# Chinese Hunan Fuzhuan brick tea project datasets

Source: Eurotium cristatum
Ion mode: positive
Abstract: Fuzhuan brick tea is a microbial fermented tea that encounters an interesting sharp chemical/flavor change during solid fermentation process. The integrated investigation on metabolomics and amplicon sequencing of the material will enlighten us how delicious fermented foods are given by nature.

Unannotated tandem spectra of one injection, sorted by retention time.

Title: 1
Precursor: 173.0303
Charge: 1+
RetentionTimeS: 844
m_z: [173.030, 150.014, 132.004, 126.999, 122.019, 104.009, 99.003, 97.008, 80.993, 78.997]
height: [4, 100, 25, 3, 74, 8, 30, 6, 7, 3]

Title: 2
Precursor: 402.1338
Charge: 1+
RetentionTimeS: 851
m_z: [356.102, 338.091, 333.086, 320.081, 315.076, 297.065, 271.049, 253.039, 227.059, 225.044, 209.049, 207.033, 191.038, 56.965]
height: [10, 73, 24, 29, 100, 20, 24, 17, 28, 38, 25, 40, 11, 21]

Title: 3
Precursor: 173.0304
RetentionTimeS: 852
m_z: [150.015, 132.004, 122.019, 104.009, 99.003, 80.993, 78.997, 50.912]
height: [100, 29, 74, 17, 22, 7, 4, 3]

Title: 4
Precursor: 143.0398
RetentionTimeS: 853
m_z: [120.024, 114.115, 100.112, 97.008, 88.023, 85.076, 79.018, 78.997, 70.013, 61.008, 60.958, 56.965]
height: [20, 10, 3, 8, 26, 3, 100, 3, 39, 6, 2, 29]

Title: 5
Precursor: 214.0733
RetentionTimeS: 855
m_z: [214.074, 199.051, 185.072, 159.068, 159.044, 158.027, 141.000, 95.049, 56.965]
height: [100, 26, 5, 20, 4, 6, 4, 5, 4]

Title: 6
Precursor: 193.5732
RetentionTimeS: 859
m_z: [182.065, 173.060, 164.055, 155.048, 57.070, 50.954]
height: [100, 76, 28, 7, 15, 5]

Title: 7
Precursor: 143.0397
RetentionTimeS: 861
m_z: [120.024, 114.115, 100.112, 97.008, 88.023, 85.076, 79.018, 78.997, 70.013, 61.007, 60.987, 56.965]
height: [21, 9, 3, 8, 27, 2, 100, 4, 38, 4, 2, 33]

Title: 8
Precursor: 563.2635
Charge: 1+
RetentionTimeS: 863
m_z: [563.263, 383.438, 293.127, 239.089, 236.056, 197.201, 156.836, 129.851, 99.881]
height: [32, 2, 100, 2, 42, 2, 2, 2, 2]

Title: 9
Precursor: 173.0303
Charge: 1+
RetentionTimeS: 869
m_z: [173.031, 150.014, 145.036, 132.004, 126.998, 122.019, 104.009, 100.112, 99.003, 97.008, 80.993, 78.997]
height: [5, 100, 3, 23, 3, 82, 8, 2, 29, 7, 7, 3]

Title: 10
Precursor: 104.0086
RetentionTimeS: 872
m_z: [99.003, 97.008, 90.020, 81.015, 72.009, 70.949, 63.004, 60.958, 60.081, 59.928, 58.066]
height: [15, 23, 17, 63, 22, 3, 4, 100, 4, 3, 5]

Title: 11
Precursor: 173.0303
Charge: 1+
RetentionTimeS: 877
m_z: [173.031, 150.014, 132.004, 126.998, 122.019, 104.009, 100.112, 99.004, 97.008, 80.993, 78.997, 60.987]
height: [3, 100, 21, 3, 73, 7, 3, 30, 5, 6, 3, 2]

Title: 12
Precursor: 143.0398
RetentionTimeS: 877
m_z: [120.024, 114.115, 100.112, 97.008, 88.023, 85.076, 79.018, 78.997, 70.013, 61.007, 60.958, 56.965]
height: [19, 9, 3, 8, 32, 3, 100, 3, 37, 6, 2, 32]

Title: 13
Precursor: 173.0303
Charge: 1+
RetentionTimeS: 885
m_z: [173.031, 150.014, 132.004, 126.998, 122.019, 108.988, 104.009, 99.003, 97.008, 80.993, 78.997]
height: [4, 100, 26, 5, 77, 2, 6, 28, 6, 5, 3]

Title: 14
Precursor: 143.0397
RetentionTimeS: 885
m_z: [120.024, 114.115, 100.112, 97.008, 88.023, 85.076, 79.018, 78.997, 70.013, 61.007, 60.958, 56.965]
height: [17, 8, 4, 8, 28, 2, 100, 3, 36, 5, 2, 28]

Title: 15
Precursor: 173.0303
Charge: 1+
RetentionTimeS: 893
m_z: [173.030, 150.014, 145.036, 132.004, 126.998, 122.020, 108.988, 104.009, 100.112, 99.004, 97.008, 80.993, 78.997]
height: [5, 100, 2, 23, 3, 74, 2, 7, 2, 30, 6, 6, 2]

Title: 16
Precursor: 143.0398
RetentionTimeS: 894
m_z: [120.024, 114.115, 100.112, 97.008, 88.023, 85.076, 79.018, 78.997, 70.013, 61.007, 56.965]
height: [14, 7, 3, 7, 27, 2, 100, 3, 32, 7, 27]

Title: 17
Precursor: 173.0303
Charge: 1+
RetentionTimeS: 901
m_z: [173.030, 150.014, 145.035, 132.004, 126.999, 122.019, 104.009, 100.112, 99.003, 97.008, 80.993, 78.997]
height: [6, 100, 2, 22, 3, 76, 7, 2, 29, 6, 7, 3]

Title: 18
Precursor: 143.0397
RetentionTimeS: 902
m_z: [120.024, 114.115, 100.112, 97.008, 88.023, 85.076, 79.018, 78.997, 70.013, 61.007, 56.965]
height: [15, 8, 3, 6, 30, 3, 100, 3, 36, 7, 30]

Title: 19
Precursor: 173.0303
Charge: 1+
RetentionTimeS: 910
m_z: [173.030, 150.014, 145.035, 132.004, 126.998, 122.019, 104.009, 100.112, 99.003, 97.008, 80.993, 78.997]
height: [6, 100, 2, 25, 4, 78, 6, 2, 28, 7, 7, 3]

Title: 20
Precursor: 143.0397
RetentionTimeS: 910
m_z: [120.024, 114.115, 100.112, 97.008, 88.023, 85.076, 79.018, 70.013, 61.008, 56.965]
height: [11, 8, 3, 5, 26, 3, 100, 41, 8, 31]

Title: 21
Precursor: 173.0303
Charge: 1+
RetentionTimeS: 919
m_z: [173.030, 150.014, 145.036, 132.004, 126.998, 122.019, 108.988, 104.009, 100.112, 99.003, 97.008, 80.993, 78.997]
height: [5, 100, 3, 21, 3, 69, 2, 8, 3, 28, 6, 6, 2]

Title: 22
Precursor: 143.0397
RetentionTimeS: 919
m_z: [120.024, 114.115, 100.112, 97.008, 88.023, 85.076, 79.018, 70.013, 61.007, 56.965]
height: [9, 7, 3, 4, 25, 2, 100, 37, 7, 30]

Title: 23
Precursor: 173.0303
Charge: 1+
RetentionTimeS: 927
m_z: [173.030, 150.014, 145.035, 132.004, 126.999, 122.020, 108.988, 104.009, 100.112, 99.003, 97.008, 80.993, 78.997]
height: [6, 100, 3, 21, 4, 76, 2, 5, 3, 28, 6, 5, 3]

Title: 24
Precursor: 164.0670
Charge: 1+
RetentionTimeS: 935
m_z: [122.062, 118.035, 100.025, 82.014, 56.036]
height: [4, 23, 100, 54, 3]

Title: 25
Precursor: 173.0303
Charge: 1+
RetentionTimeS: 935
m_z: [173.030, 150.014, 145.036, 132.004, 126.999, 122.019, 104.009, 100.112, 99.003, 97.008, 80.993, 78.997]
height: [6, 100, 3, 23, 4, 76, 7, 5, 31, 6, 5, 2]

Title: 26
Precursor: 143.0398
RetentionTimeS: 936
m_z: [120.024, 114.115, 88.023, 79.018, 70.013, 61.008, 56.965]
height: [5, 5, 23, 100, 36, 6, 28]

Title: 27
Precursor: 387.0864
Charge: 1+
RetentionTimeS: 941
m_z: [382.081, 364.071, 359.066, 346.060, 341.055, 323.044, 305.066, 305.033, 290.009, 287.022, 279.054, 269.013, 251.059, 56.965]
height: [11, 33, 42, 8, 100, 66, 3, 74, 10, 22, 6, 8, 4, 7]

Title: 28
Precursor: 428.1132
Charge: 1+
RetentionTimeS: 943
m_z: [382.082, 364.070, 359.066, 346.060, 341.055, 323.044, 305.033, 290.010, 287.022, 279.053, 269.013, 261.045, 134.076]
height: [35, 100, 34, 12, 91, 88, 81, 5, 38, 4, 5, 4, 3]

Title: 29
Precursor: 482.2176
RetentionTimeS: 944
m_z: [482.218, 451.261, 365.894, 355.146, 276.124, 261.100, 257.924, 233.105, 220.885, 202.159, 189.078, 188.145, 101.926, 98.097]
height: [100, 5, 3, 3, 20, 12, 3, 25, 2, 3, 5, 3, 2, 11]

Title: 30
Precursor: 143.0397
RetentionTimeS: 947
m_z: [120.024, 114.115, 100.112, 88.023, 79.018, 70.013, 61.007, 56.965]
height: [3, 3, 3, 30, 100, 37, 6, 35]

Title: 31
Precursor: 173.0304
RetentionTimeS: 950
m_z: [150.014, 132.004, 122.019, 104.009, 99.003, 90.978, 80.993, 60.987]
height: [100, 35, 65, 22, 19, 3, 8, 4]

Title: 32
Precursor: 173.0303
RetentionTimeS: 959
m_z: [173.031, 150.014, 145.036, 132.004, 126.998, 122.019, 104.009, 100.112, 99.003, 97.008, 80.993, 78.997]
height: [10, 100, 4, 22, 3, 81, 8, 3, 32, 7, 6, 4]

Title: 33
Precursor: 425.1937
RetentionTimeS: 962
m_z: [407.185, 389.178, 237.926]
height: [100, 8, 7]

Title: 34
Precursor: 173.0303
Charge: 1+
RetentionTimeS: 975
m_z: [150.014, 132.004, 122.020, 104.009, 99.004, 80.993, 65.968, 52.922]
height: [100, 25, 71, 9, 17, 6, 4, 5]

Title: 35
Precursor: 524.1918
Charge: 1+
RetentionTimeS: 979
m_z: [524.192, 347.755, 277.107, 230.081, 199.217, 198.067, 175.076, 66.027]
height: [71, 7, 100, 12, 7, 10, 10, 6]

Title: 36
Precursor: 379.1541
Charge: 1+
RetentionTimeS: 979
m_z: [379.151, 349.105, 346.121, 337.105, 334.215, 309.110, 229.993, 154.093, 71.046]
height: [100, 9, 13, 12, 2, 2, 2, 2, 2]

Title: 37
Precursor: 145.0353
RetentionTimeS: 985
m_z: [145.036, 122.019, 121.966, 104.009, 100.112, 99.003, 97.008, 90.020, 81.015, 80.993, 78.997, 72.009, 62.929, 60.987]
height: [7, 100, 12, 4, 4, 7, 14, 3, 7, 4, 6, 3, 5, 3]

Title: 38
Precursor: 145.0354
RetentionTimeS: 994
m_z: [145.036, 122.019, 121.966, 104.008, 100.112, 99.004, 97.008, 81.014, 80.993, 78.997, 62.929, 60.987]
height: [3, 100, 21, 5, 14, 3, 4, 3, 3, 5, 11, 9]

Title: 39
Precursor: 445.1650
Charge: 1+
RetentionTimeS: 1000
m_z: [445.166, 239.070, 211.075, 69.902]
height: [100, 23, 5, 3]

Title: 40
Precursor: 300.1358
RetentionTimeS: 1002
m_z: [300.136, 291.131, 291.102, 282.125, 219.101, 207.102, 197.089, 190.099, 189.091, 174.067, 162.851, 59.903]
height: [100, 32, 4, 8, 7, 20, 9, 2, 3, 3, 2, 2]

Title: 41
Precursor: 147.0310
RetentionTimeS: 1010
m_z: [147.031, 142.026, 124.015, 123.965, 122.019, 106.005, 100.999, 99.003, 97.008, 78.997, 64.928]
height: [13, 15, 100, 8, 3, 3, 2, 5, 7, 3, 6]

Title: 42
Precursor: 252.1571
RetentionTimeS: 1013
m_z: [252.157, 250.089, 234.085, 206.089, 192.073, 82.879, 69.058, 66.915]
height: [57, 5, 100, 11, 5, 4, 4, 4]

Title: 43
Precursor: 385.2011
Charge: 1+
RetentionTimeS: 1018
m_z: [385.204, 166.099, 165.092, 162.929, 59.030, 57.033]
height: [100, 19, 18, 8, 6, 6]

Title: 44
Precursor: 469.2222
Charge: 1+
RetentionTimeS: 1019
m_z: [469.229, 451.218, 375.212, 284.854, 251.128, 235.097, 219.102, 201.075, 177.091, 137.060, 109.065, 95.049, 83.013, 67.054]
height: [100, 27, 4, 4, 44, 31, 6, 8, 17, 20, 17, 33, 16, 24]

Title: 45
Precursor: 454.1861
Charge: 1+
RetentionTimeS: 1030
m_z: [454.187, 417.687, 216.102, 214.101, 204.102, 203.093, 196.190, 188.107, 137.845]
height: [100, 3, 37, 2, 22, 3, 3, 6, 3]

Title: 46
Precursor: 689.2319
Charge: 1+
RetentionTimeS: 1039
m_z: [689.230, 671.248, 442.886, 439.149, 273.074, 253.983, 160.089]
height: [100, 5, 3, 13, 12, 3, 4]

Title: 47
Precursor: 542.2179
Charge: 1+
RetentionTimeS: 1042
m_z: [542.218, 336.123, 324.123, 315.279, 309.141, 308.129, 257.267, 214.104, 165.216, 89.890]
height: [100, 30, 26, 7, 6, 8, 7, 5, 6, 5]

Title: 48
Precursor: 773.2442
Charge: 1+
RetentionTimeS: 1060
m_z: [773.243, 755.234, 737.227, 539.157, 521.146, 489.119, 271.061, 243.065, 241.050, 235.097, 217.086, 193.086, 189.091, 165.090]
height: [59, 73, 25, 51, 60, 98, 14, 33, 24, 25, 100, 35, 11, 12]

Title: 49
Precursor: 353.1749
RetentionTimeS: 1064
m_z: [353.176, 309.149, 293.248]
height: [100, 38, 18]

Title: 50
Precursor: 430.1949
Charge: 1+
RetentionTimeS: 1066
m_z: [430.194, 388.086, 384.188, 338.146, 336.330, 312.130, 308.352, 268.310, 155.156, 116.076, 87.034]
height: [100, 6, 66, 7, 8, 11, 7, 7, 6, 7, 5]

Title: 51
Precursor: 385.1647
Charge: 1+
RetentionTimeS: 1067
m_z: [385.163, 236.774, 219.123, 219.102, 217.086, 201.091, 198.177, 191.107, 173.097, 151.075, 145.101, 135.080, 131.086, 119.085]
height: [68, 3, 5, 100, 5, 4, 3, 27, 3, 3, 3, 5, 3, 4]

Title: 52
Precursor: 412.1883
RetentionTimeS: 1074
m_z: [412.188, 219.101, 207.101, 206.094, 194.094, 191.071, 189.091, 179.070, 174.068, 161.060, 152.047, 151.075, 143.086, 137.059]
height: [100, 2, 12, 2, 11, 8, 8, 9, 5, 2, 7, 2, 2, 1]

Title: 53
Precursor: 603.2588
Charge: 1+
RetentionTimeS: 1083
m_z: [603.258, 535.257, 397.164, 219.102, 207.102, 191.107]
height: [100, 5, 41, 9, 21, 8]

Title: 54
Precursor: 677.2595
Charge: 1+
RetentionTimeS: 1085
m_z: [677.260, 499.176, 487.169, 484.148, 393.170, 381.169, 350.154, 349.145, 337.144, 335.127, 323.129, 322.157, 321.149, 307.134]
height: [100, 3, 1, 1, 2, 1, 1, 13, 19, 3, 4, 5, 5, 1]

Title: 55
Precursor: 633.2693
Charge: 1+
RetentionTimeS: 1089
m_z: [633.270, 615.257, 577.565, 533.220, 439.175, 393.169, 349.143, 295.823, 125.068]
height: [100, 19, 3, 2, 10, 4, 4, 2, 2]

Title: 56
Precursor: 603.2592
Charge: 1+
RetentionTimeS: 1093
m_z: [603.259, 599.053, 446.386, 409.691, 397.166, 306.896, 274.102, 219.103, 191.106, 190.977, 179.072, 172.144, 92.996]
height: [100, 5, 5, 4, 19, 5, 5, 7, 11, 5, 6, 4, 4]

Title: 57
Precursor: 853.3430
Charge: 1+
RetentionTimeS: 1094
m_z: [853.345, 775.656, 647.248, 646.521, 629.239, 587.667, 539.327, 385.381, 380.274, 333.325]
height: [100, 4, 39, 5, 29, 5, 5, 4, 4, 5]

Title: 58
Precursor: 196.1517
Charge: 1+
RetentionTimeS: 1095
m_z: [196.152, 173.136, 155.125, 107.052, 105.073, 93.037, 91.058, 89.042, 81.070, 79.021, 75.026, 73.047, 62.990, 61.011]
height: [14, 80, 6, 11, 11, 5, 100, 5, 23, 5, 8, 32, 6, 30]

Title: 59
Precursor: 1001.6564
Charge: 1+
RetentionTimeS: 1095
m_z: [522.356, 184.074, 125.000, 98.984, 86.097, 71.073]
height: [100, 50, 25, 5, 34, 3]

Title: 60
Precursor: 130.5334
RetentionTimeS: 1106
m_z: [113.964, 96.010, 90.948, 87.004, 77.999, 72.937, 68.994]
height: [34, 6, 4, 100, 31, 4, 3]
